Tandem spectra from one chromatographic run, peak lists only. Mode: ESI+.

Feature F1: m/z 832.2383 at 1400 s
mz,intensity
147.0657,5
149.0450,31
167.0555,5
207.0325,4
209.0116,1
221.0845,44
223.0633,2
225.0431,19
239.0951,16
266.9991,7
281.0512,41
285.0097,22
295.1030,2
299.0619,38
326.9660,4
341.0177,22
344.9766,10
355.0701,100
359.0284,22
373.0811,1
400.9846,11
415.0368,25
418.9949,5
429.0884,6
460.9508,2
475.0037,2
489.0549,2

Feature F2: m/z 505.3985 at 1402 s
mz,intensity
235.2166,8
268.9991,6
283.0684,8
329.3200,7
339.2411,9
375.3666,6
415.3102,8
417.2770,15
420.1178,11
421.2107,13
428.3777,6
429.2546,8
431.3401,10
443.5374,7
445.2488,23
446.2973,6
447.2515,22
449.4992,5
459.2967,7
461.2992,11
463.2895,14
469.3077,7
470.3080,6
471.3217,5
487.3505,100
488.5011,27
496.8293,98
497.4547,41

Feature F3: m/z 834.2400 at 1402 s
mz,intensity
149.0450,60
221.0845,65
222.0849,16
223.0806,14
225.0431,29
239.0950,26
281.0512,56
282.0515,20
283.0484,21
285.0096,31
286.0099,12
287.0065,12
299.0618,53
300.0621,18
301.0589,20
341.0174,24
343.0156,15
344.9763,11
355.0702,100
356.0705,52
357.0676,69
359.0285,23
360.0287,13
361.0260,14
402.9826,11
415.0367,20
416.0372,12
417.0348,21

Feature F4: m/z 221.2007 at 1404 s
mz,intensity
94.0541,3
95.1168,5
99.1182,6
101.0950,5
104.0211,3
109.0678,9
122.0443,2
123.0526,10
125.1286,3
126.1580,5
133.1551,9
147.0567,2
149.0737,6
159.1501,5
161.0922,43
162.0453,22
163.1196,39
165.1216,23
175.2057,45
177.1608,7
179.2079,21
179.9498,9
185.0629,3
188.9973,2
190.9992,6
192.9142,23
203.1325,100
204.1127,21

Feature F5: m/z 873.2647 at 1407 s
mz,intensity
112.9338,8
196.9556,9
264.7383,9
305.7947,10
309.2779,100
310.2898,11
355.2266,8
387.1869,10
391.1096,10
425.8790,8
496.7893,11
542.1974,10

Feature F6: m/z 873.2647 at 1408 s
mz,intensity
309.3289,83
310.2339,13
427.2253,15
516.9279,18
539.4395,13
552.6165,14
575.6601,33
589.3279,15
639.8925,13
731.6047,15
786.5326,18
788.0865,44
797.0092,38
802.7803,17
805.6700,12
810.3831,19
811.9766,18
812.8306,21
813.8423,71
815.5155,19
826.5446,56
827.8846,18
837.5646,13
838.7922,18
852.1464,13
854.8986,100
855.8381,66
856.8494,32

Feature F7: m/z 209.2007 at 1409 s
mz,intensity
81.0662,2
86.0901,3
95.1152,2
100.1086,15
107.1149,2
109.1413,6
111.0429,4
112.9751,4
133.1203,3
135.0200,5
138.1243,2
139.1114,13
148.9714,64
149.8701,4
151.1340,11
152.1181,31
153.1735,19
160.9368,3
163.1989,17
166.1790,4
167.0960,65
168.0271,3
173.1907,6
173.9447,2
181.1618,6
182.2270,67
191.1463,100
192.1399,16

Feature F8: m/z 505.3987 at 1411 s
mz,intensity
213.1624,5
253.2517,5
265.2891,6
281.2744,7
283.1377,5
329.3603,9
336.3943,5
344.0445,5
357.2260,5
375.2351,5
385.2346,6
387.4067,5
393.0864,5
417.2869,8
431.2922,11
443.3206,8
445.1501,27
447.4048,13
460.4507,12
461.4250,7
463.2460,5
469.4697,15
477.8979,7
487.3735,100
488.5647,32
496.8524,65
497.4824,27
498.9703,6

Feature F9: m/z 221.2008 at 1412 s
mz,intensity
80.9770,4
102.0565,5
105.0600,2
109.1132,13
111.0739,6
113.0070,13
123.0681,11
125.0643,14
133.1262,8
136.0081,8
137.0693,10
147.1643,3
150.1902,5
151.1613,5
158.0208,7
161.0812,45
162.0222,32
165.1559,25
175.1973,29
176.1363,7
177.1760,21
179.1647,17
189.2299,3
193.0275,20
195.1166,3
203.1240,100
204.1671,12
205.0630,7

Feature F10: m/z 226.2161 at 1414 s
mz,intensity
86.1129,43
100.0204,44
122.0480,5
123.1073,8
125.0891,1
126.1450,4
136.1741,2
141.0981,25
142.0575,3
144.0826,1
150.0548,16
153.1125,2
164.9908,3
166.0297,94
167.0921,100
168.0881,6
169.1041,8
184.1344,8
194.0913,1
198.1844,4
208.2144,33
209.2203,12
210.1254,1

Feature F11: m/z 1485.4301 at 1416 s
mz,intensity
375.0927,71
675.5524,36
766.2101,37
792.8796,34
874.0457,23
953.8177,40
1026.8134,39
1036.9967,32
1173.0494,52
1246.3064,14
1388.7100,52
1401.4656,40
1422.2080,71
1426.8787,42
1428.1564,77
1448.1018,90
1449.3873,56
1450.0464,31
1466.8922,46
1467.8289,100

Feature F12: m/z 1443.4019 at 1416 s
mz,intensity
325.0930,5
327.3464,7
341.0571,15
355.1332,36
356.3751,16
357.1739,6
372.9794,6
429.2473,45
430.1276,26
431.1460,19
445.1793,6
447.3837,4
503.1539,21
504.2597,28
505.2190,10
578.3036,4
1039.6021,4
1187.4131,4
1236.9060,5
1356.2504,5
1359.8221,4
1393.2659,11
1396.3983,5
1407.5879,25
1408.7903,59
1409.5126,100
1425.1495,6
1426.9463,5

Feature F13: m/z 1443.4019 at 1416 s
mz,intensity
325.0375,11
327.1883,4
341.0140,19
341.9393,7
355.0884,45
356.1697,14
358.9543,7
371.1230,11
372.1012,4
429.1529,33
430.0256,21
445.1746,5
446.1225,4
502.5975,4
503.3527,25
504.1441,19
576.9768,3
1038.2136,4
1185.9255,4
1358.0118,5
1363.0006,4
1389.0732,4
1391.0114,4
1392.3390,15
1406.6060,19
1407.6304,34
1408.4823,100
1425.7753,7

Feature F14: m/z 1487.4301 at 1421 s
mz,intensity
767.5793,16
769.2643,33
830.6338,10
1135.3030,19
1137.8892,27
1153.0332,62
1155.9104,11
1158.1954,24
1188.3893,37
1198.6268,29
1224.4960,30
1303.3008,14
1317.6948,51
1319.8079,25
1346.2195,21
1360.3938,85
1383.7969,21
1387.0607,32
1399.0662,21
1401.5258,22
1402.8251,100
1424.6721,12
1426.1528,18
1432.4840,37
1450.6243,32
1451.3909,25
1468.3026,14
1471.8151,34

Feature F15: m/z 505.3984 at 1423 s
mz,intensity
235.2586,6
283.2531,8
301.0069,5
305.3461,6
321.2237,5
337.2006,5
341.3073,5
343.1803,5
357.2844,5
362.1146,5
377.3095,6
403.4054,6
417.2300,10
420.0331,14
433.3661,5
443.3535,9
445.3789,24
447.2192,22
459.3454,7
461.3201,8
469.4256,14
470.2983,6
473.3665,5
486.4656,7
487.4541,71
488.4451,29
496.8534,100
497.5201,36

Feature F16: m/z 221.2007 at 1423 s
mz,intensity
108.9564,10
110.9434,3
113.0224,2
123.1319,5
135.0580,4
135.9550,3
137.1527,5
139.0096,3
147.1486,3
149.1197,3
150.0418,7
151.0968,4
157.1689,2
161.0159,28
161.9438,18
163.1381,9
164.9298,3
173.1332,3
175.0822,33
176.0161,6
177.0730,20
179.1012,21
179.9784,21
185.1273,6
186.1125,3
193.0617,23
203.0910,100
204.0901,17

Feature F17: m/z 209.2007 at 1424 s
mz,intensity
82.9859,2
96.0802,1
100.0786,8
109.1373,2
123.0672,2
124.1368,7
135.1457,5
137.0372,2
138.1461,2
139.0556,18
148.9586,64
149.9383,4
151.1285,5
152.0994,22
153.1787,8
163.1582,8
165.1199,4
166.1871,6
167.0477,38
167.8481,2
173.0721,4
177.1724,5
180.2239,2
182.1645,40
189.8390,3
191.0257,100
192.0796,12

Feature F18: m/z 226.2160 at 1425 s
mz,intensity
83.1200,2
100.0651,39
122.0875,2
123.1098,7
124.1141,2
127.0271,2
136.1100,4
137.0626,2
138.0834,1
140.1206,3
141.0816,25
142.1244,2
150.0895,16
151.1387,2
153.0833,1
154.1268,2
155.1071,2
163.9874,2
166.0877,100
167.1218,94
168.1127,12
169.2077,4
180.2258,5
184.2251,7
191.2000,1
192.1991,2
193.1927,3
208.2426,25

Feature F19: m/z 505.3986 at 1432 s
mz,intensity
253.1163,9
283.2167,6
311.2788,6
329.2000,7
357.0496,6
387.2622,6
403.4370,6
417.3584,8
420.2733,7
421.1453,9
431.3021,10
442.3635,5
443.4232,13
445.3778,29
446.3603,9
447.2642,13
448.5357,5
459.4292,7
461.4001,10
463.2715,14
469.5667,19
470.3571,6
477.5762,6
486.4855,8
487.4484,100
488.3975,28
496.3886,10
497.0989,87

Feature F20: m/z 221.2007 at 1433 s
mz,intensity
82.0053,3
104.1366,3
105.0150,3
109.1252,10
111.0969,4
125.1254,7
130.0220,8
133.1305,3
136.1222,5
137.1046,5
149.0686,24
150.1588,5
151.1194,15
156.0467,4
159.0945,7
160.9742,33
162.0308,18
163.1463,17
164.1227,9
165.1143,15
175.1046,53
177.1712,11
179.1676,34
186.1365,3
193.1000,10
203.1777,100
204.1802,17
208.7523,4

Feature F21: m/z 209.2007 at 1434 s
mz,intensity
83.0173,5
89.1247,2
95.1041,2
109.1110,3
110.1218,4
111.0912,2
113.0080,4
121.1084,4
123.0935,3
124.0981,10
125.1335,2
135.0817,7
138.9358,18
140.0217,2
148.9773,43
151.1517,7
152.1031,29
153.0650,16
163.0632,7
165.1385,5
167.0157,43
168.0650,3
177.1258,3
181.1855,6
182.2013,55
191.0670,100
192.2333,13
201.0297,2

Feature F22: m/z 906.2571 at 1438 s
mz,intensity
147.0659,8
149.0451,48
167.0556,8
207.0326,7
209.0117,4
221.0846,69
223.0639,2
225.0432,43
239.0952,26
266.9994,11
281.0514,48
285.0098,34
295.1030,4
299.0620,42
324.9863,4
326.9659,5
341.0180,73
342.9971,2
344.9766,9
355.0703,100
359.0287,71
400.9851,19
415.0370,21
418.9955,8
429.0887,29
460.9519,2
475.0034,6
489.0565,3

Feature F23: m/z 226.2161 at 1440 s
mz,intensity
86.0725,52
100.0663,49
100.9153,1
109.0435,2
122.1269,4
123.0661,12
125.0898,1
127.1071,4
136.0518,4
140.1786,4
141.0832,30
142.9920,2
150.1564,15
152.1129,1
154.1167,2
164.2069,1
165.1829,4
166.0536,100
167.0949,90
168.1508,11
180.1951,3
182.1819,1
184.0644,8
198.1843,1
208.1118,25
209.1423,18

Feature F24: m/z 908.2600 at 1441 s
mz,intensity
149.0448,83
221.0844,100
222.0849,21
223.0801,17
225.0430,55
239.0949,35
281.0508,57
282.0515,18
283.0490,17
285.0097,39
299.0617,62
300.0618,14
301.0590,19
341.0178,80
342.0182,40
343.0154,40
355.0700,99
356.0704,57
357.0673,59
359.0284,72
360.0290,39
361.0256,47
400.9840,17
415.0371,19
417.0355,15
429.0891,26
430.0898,14
431.0870,24

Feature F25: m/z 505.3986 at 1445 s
mz,intensity
268.8162,7
283.1478,9
301.0565,8
329.3351,15
343.2734,5
345.3848,8
393.3535,13
402.3358,7
403.4230,6
417.3812,10
420.0779,13
421.1961,7
427.4652,7
429.4226,8
431.2258,7
443.1031,9
445.3642,30
447.4064,30
448.2774,7
459.4789,8
461.2845,8
469.4384,10
470.3796,7
487.4556,78
488.3997,18
489.1967,7
496.8793,100
497.5123,22

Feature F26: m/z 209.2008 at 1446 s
mz,intensity
83.0980,1
85.0478,1
100.0567,14
109.0505,6
110.1384,1
121.0248,4
122.9173,8
124.0857,13
135.0268,5
137.0557,2
139.0192,23
144.9388,2
147.1412,2
148.9928,81
150.0574,2
151.1195,8
152.0953,28
153.0339,12
161.0926,1
163.0622,16
166.1171,12
167.0340,50
168.1889,2
177.1584,4
180.0373,1
182.0637,66
191.0454,100
192.1938,13

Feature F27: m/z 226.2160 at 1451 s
mz,intensity
72.0890,7
86.0866,47
100.1047,47
113.0952,1
122.0667,3
123.1080,10
126.0852,3
127.1295,3
128.1721,2
136.1003,6
138.1601,2
141.9361,2
149.1871,1
152.1444,2
155.1005,3
156.0209,2
164.2134,1
166.0674,100
167.1236,86
168.1580,12
169.1984,8
182.2150,2
184.1827,6
190.2284,2
192.0766,3
198.1299,1
208.1201,29

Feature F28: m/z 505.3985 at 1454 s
mz,intensity
267.1328,5
269.1383,5
295.0017,6
319.1730,4
335.4128,5
375.2957,7
379.7054,4
391.2677,4
401.3756,5
417.1836,10
420.3086,6
428.3767,5
429.4062,5
443.3096,9
444.4722,7
445.3351,28
446.3394,10
447.3766,24
461.4460,7
463.2854,6
469.3430,10
470.3538,8
471.2455,4
477.5023,4
487.3766,62
488.3734,27
496.7954,100
497.5008,37

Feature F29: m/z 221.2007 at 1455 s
mz,intensity
95.0841,1
111.1092,13
121.1303,11
123.1092,2
124.1329,5
125.0110,4
133.0934,5
136.1720,6
147.1803,4
151.1031,5
158.0525,3
159.1531,5
160.9966,52
162.0031,48
175.2197,30
175.8368,2
179.1461,31
180.0874,5
180.7802,2
193.1911,22
203.1279,100
204.9863,5

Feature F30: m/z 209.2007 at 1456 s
mz,intensity
83.1025,2
98.9778,2
100.1325,20
110.0429,2
112.0971,2
113.0936,2
121.1632,3
124.1227,9
135.1313,8
137.0673,4
138.0193,3
139.1594,29
148.1038,3
149.0192,80
150.0203,3
151.0614,14
152.0751,33
153.0279,19
163.1527,9
165.0835,2
166.9994,50
173.1774,7
177.1854,5
180.1568,2
181.1261,19
190.1642,6
191.0704,100
192.2027,5

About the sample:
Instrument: LTQ Velos ETD
Sample: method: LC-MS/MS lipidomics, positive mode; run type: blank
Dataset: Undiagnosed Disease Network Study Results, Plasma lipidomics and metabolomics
